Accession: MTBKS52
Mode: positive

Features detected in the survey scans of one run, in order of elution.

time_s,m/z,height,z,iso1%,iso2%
1042,589.543,3.2e1,-,-,-
1042,645.604,3.1e1,-,-,-
1042,559.494,2.4e1,-,-,-
1042,569.584,2.2e1,-,-,-
1042,678.664,5.2e1,-,-,-
1042,265.969,2.9e1,-,-,-
1042,598.623,2.0e1,-,-,-
1042,217.112,2.0e1,-,-,-
1043,568.572,5.4e1,-,-,-
1043,702.672,4.3e1,-,-,-
1043,579.568,3.8e1,-,-,-
1043,583.590,2.9e1,-,-,-
1043,355.279,2.0e1,-,-,-
1043,726.661,1.8e1,-,-,-
1043,112.111,7.9e0,-,-,-
1043,564.549,5.3e1,-,-,-
1043,603.557,3.8e1,-,-,-
1043,673.627,3.7e1,-,-,-
1043,688.652,3.6e1,-,-,-
1043,698.630,2.2e1,-,-,-
1043,745.617,1.4e1,-,-,-
1044,660.621,4.9e1,-,-,-
1044,669.598,2.9e1,-,-,-
1044,714.664,2.4e1,-,-,-
1044,353.365,1.9e1,-,-,-
1044,712.657,1.9e1,-,-,-
1044,716.684,3.2e1,-,-,-
1044,526.430,2.0e1,-,-,-
1044,480.435,1.9e1,-,-,-
1045,661.619,4.8e1,-,-,-
1045,645.594,4.2e1,-,-,-
1045,496.476,3.4e1,-,-,-
1045,523.491,2.8e1,-,-,-
1045,643.571,2.6e1,-,-,-
1045,788.747,1.3e1,-,-,-
1045,513.524,1.3e1,-,-,-
1045,481.459,8.7e0,-,-,-
1045,692.680,4.5e1,-,-,-
1045,649.627,3.8e1,-,-,-
1046,550.528,4.9e1,-,-,-
1046,686.640,4.3e1,-,-,-
1046,586.519,2.8e1,-,-,-
1046,534.497,2.6e1,-,-,-
1046,717.685,2.1e1,-,-,-
1046,752.700,2.0e1,-,-,-
1046,527.424,1.4e1,-,-,-
1046,538.530,4.8e1,-,-,-
1046,674.648,4.5e1,-,-,-
1046,517.432,1.4e1,-,-,-
1047,609.599,4.6e1,-,-,-
1047,696.664,3.5e1,-,-,-
1047,670.619,3.4e1,-,-,-
1047,713.660,1.7e1,-,-,-
1047,111.021,1.0e1,-,-,-
1047,635.607,4.2e1,-,-,-
1047,548.502,4.1e1,-,-,-
1047,701.650,3.5e1,-,-,-
1047,601.539,3.3e1,-,-,-
1047,129.992,2.4e1,-,-,-
1047,533.471,2.3e1,-,-,-
1047,525.525,2.2e1,-,-,-
1047,502.433,1.0e1,-,-,-
1047,105.954,1.0e1,-,-,-
1048,591.560,4.4e1,-,-,-
1048,536.510,3.7e1,-,-,-
1048,560.508,3.3e1,-,-,-
1048,265.962,3.1e1,-,-,-
1048,391.291,2.7e1,-,-,-
1048,545.472,2.5e1,-,-,-
1048,217.107,2.2e1,-,-,-
1048,537.502,2.2e1,-,-,-
1048,569.454,1.2e1,-,-,-
1048,590.551,5.3e1,-,-,-
1048,638.643,5.3e1,-,-,-
1048,644.602,4.5e1,-,-,-
1048,672.623,3.9e1,-,-,-
1048,647.612,3.4e1,-,-,-
1048,715.694,1.8e1,-,-,-
1048,532.476,1.8e1,-,-,-
1048,478.426,1.5e1,-,-,-
1048,504.449,1.4e1,-,-,-
1049,662.637,5.1e1,-,-,-
1049,633.582,4.4e1,-,-,-
1049,577.549,3.9e1,-,-,-
1049,659.615,3.7e1,-,-,-
1049,629.562,3.2e1,-,-,-
1049,534.490,3.0e1,-,-,-
1049,605.581,4.8e1,-,-,-
1049,273.169,3.6e1,-,-,-
1049,754.728,1.6e1,-,-,-
1049,751.690,1.4e1,-,-,-
1050,568.571,4.9e1,-,-,-
1050,522.502,3.5e1,-,-,-
1050,569.589,2.0e1,-,-,-
1050,505.443,1.8e1,-,-,-
1050,147.938,1.2e1,-,-,-
1050,301.151,7.1e0,-,-,-
1050,588.545,4.8e1,-,-,-
1050,607.584,4.4e1,-,-,-
1050,649.634,3.4e1,-,-,-
